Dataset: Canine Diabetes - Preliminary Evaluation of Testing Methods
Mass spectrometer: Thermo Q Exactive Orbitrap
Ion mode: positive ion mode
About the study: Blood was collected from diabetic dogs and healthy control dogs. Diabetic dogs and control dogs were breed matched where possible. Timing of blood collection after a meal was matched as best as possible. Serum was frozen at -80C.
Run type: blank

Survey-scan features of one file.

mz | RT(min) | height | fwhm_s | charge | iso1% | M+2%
102.128 | 16.97 | 8.8e4 | 19 | - | - | -
102.535 | 16.98 | 1.8e5 | 18 | - | - | -
183.010 | 16.98 | 1.1e5 | 24 | - | - | -
72.081 | 16.98 | 9.2e4 | 19 | - | - | -
419.745 | 16.98 | 8.8e4 | 4 | - | - | -
421.258 | 16.98 | 8.5e4 | 5 | - | - | -
270.315 | 16.98 | 2.0e5 | 4 | - | - | -
110.897 | 16.98 | 1.2e5 | 2 | - | - | -
419.240 | 16.98 | 8.6e4 | 3 | - | - | -
74.096 | 16.98 | 1.0e5 | 22 | - | - | -
330.203 | 16.98 | 9.8e4 | 27 | - | - | -
228.268 | 16.98 | 8.0e4 | 11 | - | - | -
140.995 | 16.99 | 2.9e5 | 232 | - | - | -
81.045 | 16.99 | 2.8e5 | 1 | - | - | -
212.118 | 16.99 | 7.9e4 | 21 | - | - | -
81.520 | 16.99 | 2.0e5 | 3 | - | - | -
802.534 | 17.00 | 2.3e5 | 5 | 1 | 54 | -
122.096 | 17.00 | 1.9e5 | 36 | - | - | -
353.218 | 17.00 | 1.2e5 | 16 | - | - | -
133.075 | 17.00 | 1.2e5 | 3 | - | - | -
114.518 | 17.00 | 7.8e4 | 2 | - | - | -
151.097 | 17.01 | 4.2e5 | 1 | - | - | -
88.076 | 17.01 | 3.8e5 | 17 | - | - | -
115.086 | 17.01 | 3.4e5 | 1 | - | - | -
86.060 | 17.01 | 2.8e5 | 2 | - | - | -
119.081 | 17.01 | 2.6e5 | 5 | - | - | -
142.097 | 17.01 | 2.4e5 | 1 | - | - | -
127.086 | 17.01 | 2.3e5 | 2 | - | - | -
129.065 | 17.01 | 2.3e5 | 4 | - | - | -
76.039 | 17.01 | 1.8e5 | 1 | - | - | -
150.103 | 17.01 | 1.6e5 | 4 | - | - | -
83.040 | 17.01 | 1.3e5 | 10 | - | - | -
139.097 | 17.01 | 1.1e5 | 3 | - | - | -
83.081 | 17.01 | 1.1e5 | 5 | - | - | -
104.070 | 17.01 | 8.4e4 | 1 | - | - | -
102.055 | 17.01 | 8.0e4 | 16 | - | - | -
154.097 | 17.01 | 3.4e5 | 4 | - | - | -
178.085 | 17.01 | 2.7e5 | 4 | - | - | -
114.068 | 17.01 | 2.4e5 | 2 | - | - | -
169.084 | 17.01 | 1.7e5 | 2 | - | - | -
